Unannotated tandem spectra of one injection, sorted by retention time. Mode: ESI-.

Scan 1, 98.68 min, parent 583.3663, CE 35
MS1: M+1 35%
VS (>60%) at m/z 309.359 331.210 414.207 445.336 469.475 539.371 566.151.
S (25-60%) at m/z 252.991 327.402 361.728 365.145 384.272 409.476 431.317 441.665 447.492 456.809 471.390 473.272 493.494 495.187 519.478 526.306 540.556 541.413 555.050 565.340 569.579.

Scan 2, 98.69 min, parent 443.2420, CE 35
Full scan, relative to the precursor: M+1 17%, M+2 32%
VS (>60%) at m/z 381.157.
S (25-60%) at m/z 401.383.
M (5-25%) at m/z 189.202 221.165 228.287 335.113 383.118 385.194 387.412 388.450 389.207 391.480 407.391 409.253 415.489 426.688 427.379 437.367.
W (<5%) at m/z 301.224 303.211 315.139 337.320 386.324 428.119.

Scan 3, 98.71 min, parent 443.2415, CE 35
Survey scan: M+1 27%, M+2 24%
VS (>60%) at m/z 387.414.
S (25-60%) at m/z 335.416 399.474 407.190.
M (5-25%) at m/z 169.201 178.943 201.255 285.102 288.321 293.108 294.966 299.146 301.101 315.274 325.234 343.900 349.304 353.251 379.387 381.238 383.119 389.142 397.335 411.816 425.251 427.017.
W (<5%) at m/z 327.123 440.724.

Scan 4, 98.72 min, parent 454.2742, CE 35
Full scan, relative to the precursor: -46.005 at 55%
VS (>60%) at m/z 408.366.
M (5-25%) at m/z 436.160.
W (<5%) at m/z 435.459.

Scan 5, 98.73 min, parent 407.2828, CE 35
VS (>60%) at m/z 389.436.

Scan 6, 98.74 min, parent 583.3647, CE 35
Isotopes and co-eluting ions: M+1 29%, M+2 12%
VS (>60%) at m/z 441.433 455.391 509.398 565.077.
S (25-60%) at m/z 383.072 415.367 418.991 467.220 473.368 483.523 489.395 519.443 527.382 538.966 539.577 561.368 566.013.
M (5-25%) at m/z 203.117 289.094 317.354 365.231 387.799 406.942 437.651 469.220 493.677 525.363 529.143.

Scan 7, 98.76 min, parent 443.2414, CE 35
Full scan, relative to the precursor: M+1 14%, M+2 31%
VS (>60%) at m/z 387.272 425.255.
S (25-60%) at m/z 337.310 389.141 397.060 399.409.
M (5-25%) at m/z 151.042 168.947 200.920 210.920 213.146 217.154 233.049 293.145 295.828 324.223 325.322 353.020 355.287 360.251 368.296 371.237 382.904 385.405 391.460 400.384 409.262 415.361.

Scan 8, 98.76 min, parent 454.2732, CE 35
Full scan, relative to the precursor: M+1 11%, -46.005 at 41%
VS (>60%) at m/z 408.359.
M (5-25%) at m/z 407.412 436.018.

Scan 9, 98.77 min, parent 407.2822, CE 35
VS (>60%) at m/z 389.370.

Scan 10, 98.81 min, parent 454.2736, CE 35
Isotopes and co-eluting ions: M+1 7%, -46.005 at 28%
VS (>60%) at m/z 408.374.
M (5-25%) at m/z 407.410.

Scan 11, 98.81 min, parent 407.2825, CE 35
VS (>60%) at m/z 389.370.

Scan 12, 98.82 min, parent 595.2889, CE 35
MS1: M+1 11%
VS (>60%) at m/z 241.032 315.130 577.456.
S (25-60%) at m/z 222.935 526.741 531.260 551.484 557.296 578.618.
M (5-25%) at m/z 259.208 339.373 367.139 375.185 437.241 450.365 451.094 491.594 515.191 523.286 527.391 532.658 533.726 539.330 541.355 549.316 559.269 567.727 576.361.

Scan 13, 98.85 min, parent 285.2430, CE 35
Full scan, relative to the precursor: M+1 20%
VS (>60%) at m/z 267.047.
M (5-25%) at m/z 241.172 268.117.

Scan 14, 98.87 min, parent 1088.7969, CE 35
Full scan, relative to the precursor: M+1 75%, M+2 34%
VS (>60%) at m/z 1044.773.
M (5-25%) at m/z 644.723 726.406 744.804 759.796 760.541 859.964 1028.597 1046.260.
W (<5%) at m/z 791.721 938.132 1031.021 1054.397 1061.243.

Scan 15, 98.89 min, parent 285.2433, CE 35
VS (>60%) at m/z 267.022.
M (5-25%) at m/z 239.225 241.145 268.097 269.113.

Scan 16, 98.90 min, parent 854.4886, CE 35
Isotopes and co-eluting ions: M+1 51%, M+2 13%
VS (>60%) at m/z 808.409 809.448.
M (5-25%) at m/z 478.337 479.313 524.244 525.285 623.628 743.484 793.530.
W (<5%) at m/z 800.602 836.520 838.492.

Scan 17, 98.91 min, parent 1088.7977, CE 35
VS (>60%) at m/z 1044.463.
S (25-60%) at m/z 1043.367.
M (5-25%) at m/z 713.372 760.419 790.734 874.092 1045.195.
W (<5%) at m/z 871.842.

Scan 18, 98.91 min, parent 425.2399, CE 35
VS (>60%) at m/z 407.397.
S (25-60%) at m/z 379.434.
M (5-25%) at m/z 173.047 280.263 353.430 361.032 380.659 406.105 408.289 409.038.
W (<5%) at m/z 142.869 268.127 341.096 394.769.

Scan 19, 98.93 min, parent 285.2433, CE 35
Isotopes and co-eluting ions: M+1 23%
VS (>60%) at m/z 267.061.
M (5-25%) at m/z 267.997.
W (<5%) at m/z 241.092.

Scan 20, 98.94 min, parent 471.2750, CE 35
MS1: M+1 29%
VS (>60%) at m/z 319.276.
S (25-60%) at m/z 427.373.
M (5-25%) at m/z 399.383 426.295 439.350 453.277.

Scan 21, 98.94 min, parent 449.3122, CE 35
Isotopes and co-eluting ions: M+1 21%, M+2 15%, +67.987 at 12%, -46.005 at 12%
VS (>60%) at m/z 403.461 431.376.
M (5-25%) at m/z 279.181 281.185 389.354 391.349 405.366 429.450 432.410 433.419.
W (<5%) at m/z 377.328 434.418.

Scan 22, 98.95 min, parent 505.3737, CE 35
VS (>60%) at m/z 487.407.
S (25-60%) at m/z 461.482 477.362 489.391.
M (5-25%) at m/z 196.898 291.358 319.288 323.362 340.404 341.117 355.273 376.654 389.078 391.156 399.827 406.245 415.440 429.462 431.489 433.320 441.340 447.378 449.381 457.257 463.119 473.299 478.418 488.741.

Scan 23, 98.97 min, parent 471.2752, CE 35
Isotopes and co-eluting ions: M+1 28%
VS (>60%) at m/z 319.236.
M (5-25%) at m/z 426.306 427.312 453.425.
W (<5%) at m/z 439.282.

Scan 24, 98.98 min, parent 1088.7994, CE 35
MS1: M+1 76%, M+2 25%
VS (>60%) at m/z 1043.688.
M (5-25%) at m/z 557.207 713.772 741.610 758.788 759.759 989.547.

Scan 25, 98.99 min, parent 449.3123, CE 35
VS (>60%) at m/z 403.403 431.275.
M (5-25%) at m/z 195.026 389.376 390.270 405.370 407.474 421.365 429.057 432.192 433.429.
W (<5%) at m/z 253.149 404.380 422.369.

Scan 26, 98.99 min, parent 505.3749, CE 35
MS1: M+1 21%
VS (>60%) at m/z 459.490.
M (5-25%) at m/z 447.407 461.441 487.403.
W (<5%) at m/z 415.452 489.470.

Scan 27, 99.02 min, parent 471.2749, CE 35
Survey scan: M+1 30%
VS (>60%) at m/z 319.198.
M (5-25%) at m/z 426.261 427.373 439.308 453.427.

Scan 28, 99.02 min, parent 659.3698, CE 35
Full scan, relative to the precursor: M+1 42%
VS (>60%) at m/z 615.556.
M (5-25%) at m/z 311.332 337.308 357.354 362.373 364.403 404.105 445.515 447.353 461.438 463.495 512.252 514.415 573.522 597.459 641.328.
W (<5%) at m/z 435.387 490.438.

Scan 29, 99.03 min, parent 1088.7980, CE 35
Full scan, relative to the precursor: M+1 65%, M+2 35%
VS (>60%) at m/z 1043.627.
M (5-25%) at m/z 712.623 713.745 741.438 757.026 759.899 990.191 1042.876 1058.086.
W (<5%) at m/z 789.525.

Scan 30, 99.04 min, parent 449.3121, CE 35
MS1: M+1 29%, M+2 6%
VS (>60%) at m/z 403.397.
S (25-60%) at m/z 431.344.
M (5-25%) at m/z 387.375 391.407 405.164 421.368 432.396 433.373.
W (<5%) at m/z 417.458 422.128 434.293.

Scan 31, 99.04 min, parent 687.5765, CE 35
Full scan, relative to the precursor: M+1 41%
VS (>60%) at m/z 641.676.
M (5-25%) at m/z 643.209 669.611.

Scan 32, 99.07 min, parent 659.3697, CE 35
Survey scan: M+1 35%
VS (>60%) at m/z 615.435.
S (25-60%) at m/z 447.369.
M (5-25%) at m/z 337.260 357.233 362.298 404.348 461.515 463.319 512.387 514.486 571.585 597.469 640.772.
W (<5%) at m/z 486.482 573.360 641.446 642.682.

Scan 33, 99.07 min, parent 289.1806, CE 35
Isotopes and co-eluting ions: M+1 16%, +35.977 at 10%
VS (>60%) at m/z 233.224.
S (25-60%) at m/z 271.183.
M (5-25%) at m/z 122.976 245.223 261.306.
W (<5%) at m/z 253.306.

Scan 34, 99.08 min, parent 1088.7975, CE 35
VS (>60%) at m/z 1043.602.
S (25-60%) at m/z 759.432.
M (5-25%) at m/z 713.666 725.574 758.515 789.506 810.469 813.237 1025.058 1061.497 1062.206 1071.427 1072.923.
W (<5%) at m/z 760.116 934.013.

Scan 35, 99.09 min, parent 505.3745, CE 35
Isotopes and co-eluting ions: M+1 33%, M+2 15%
VS (>60%) at m/z 459.516.
M (5-25%) at m/z 447.436 461.414 487.511.

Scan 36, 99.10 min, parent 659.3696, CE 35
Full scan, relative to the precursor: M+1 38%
VS (>60%) at m/z 615.479.
S (25-60%) at m/z 447.420.
M (5-25%) at m/z 337.213 362.170 364.424 404.394 435.524 445.411 461.529 463.511 512.287 514.371 571.551 597.516 641.577.
W (<5%) at m/z 357.275 385.456.

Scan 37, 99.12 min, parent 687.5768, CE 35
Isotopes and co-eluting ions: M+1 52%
VS (>60%) at m/z 641.690.
M (5-25%) at m/z 669.151.

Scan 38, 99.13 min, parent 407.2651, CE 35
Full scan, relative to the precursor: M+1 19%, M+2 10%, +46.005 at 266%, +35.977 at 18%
VS (>60%) at m/z 389.378 390.365.

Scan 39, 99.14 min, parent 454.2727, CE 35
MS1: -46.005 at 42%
VS (>60%) at m/z 408.359.
M (5-25%) at m/z 436.115.

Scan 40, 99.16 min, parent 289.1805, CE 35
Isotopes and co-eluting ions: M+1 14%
VS (>60%) at m/z 233.159.
S (25-60%) at m/z 271.198.
M (5-25%) at m/z 122.998 245.250 261.253.

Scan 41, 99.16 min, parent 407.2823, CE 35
VS (>60%) at m/z 389.358.

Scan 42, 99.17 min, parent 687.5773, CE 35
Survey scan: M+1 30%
VS (>60%) at m/z 641.801.
M (5-25%) at m/z 669.522.
W (<5%) at m/z 619.555.

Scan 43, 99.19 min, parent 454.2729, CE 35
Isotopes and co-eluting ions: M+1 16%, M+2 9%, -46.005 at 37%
VS (>60%) at m/z 408.399.
S (25-60%) at m/z 407.461.

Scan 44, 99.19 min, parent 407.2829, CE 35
VS (>60%) at m/z 389.375.

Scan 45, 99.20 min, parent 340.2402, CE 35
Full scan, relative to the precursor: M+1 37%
VS (>60%) at m/z 148.974.
S (25-60%) at m/z 256.247 321.325.
M (5-25%) at m/z 184.055 188.020 189.073 203.209 271.239 296.322 322.292 323.279 325.186.

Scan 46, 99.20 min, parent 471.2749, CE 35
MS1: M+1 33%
VS (>60%) at m/z 319.213.
M (5-25%) at m/z 320.314.
W (<5%) at m/z 427.283 428.276.

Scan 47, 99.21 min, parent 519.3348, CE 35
VS (>60%) at m/z 501.447.
S (25-60%) at m/z 475.408 502.481 503.471.
M (5-25%) at m/z 265.131 476.527 504.467.

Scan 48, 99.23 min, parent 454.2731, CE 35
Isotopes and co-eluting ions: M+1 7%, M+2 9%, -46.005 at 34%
VS (>60%) at m/z 408.349.
S (25-60%) at m/z 407.541.

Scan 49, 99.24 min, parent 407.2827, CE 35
VS (>60%) at m/z 389.349.

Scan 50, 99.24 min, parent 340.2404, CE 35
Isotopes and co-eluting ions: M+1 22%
VS (>60%) at m/z 148.956.
M (5-25%) at m/z 182.937 188.083 189.107 203.146 256.158 271.260 321.291 322.295 323.272.

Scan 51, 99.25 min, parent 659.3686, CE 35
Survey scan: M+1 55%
VS (>60%) at m/z 616.430.
S (25-60%) at m/z 615.472.
M (5-25%) at m/z 295.270 447.370 448.453 462.549 463.494 464.429 513.495 574.626 598.031 614.298 642.077 642.809.
W (<5%) at m/z 257.205 336.359 337.266 357.365 363.307 402.259 490.463 517.039 537.469 555.312 572.491.

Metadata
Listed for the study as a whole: Petroselinum crispum, blank sample
Acquired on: LTQ-FT (Thermo Fisher Scientific)
Sample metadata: treatment: cultivation shelf grown, 34S labeled; tissue: root; cultivar: Paramount
Study: LC-MS analysis of parsley
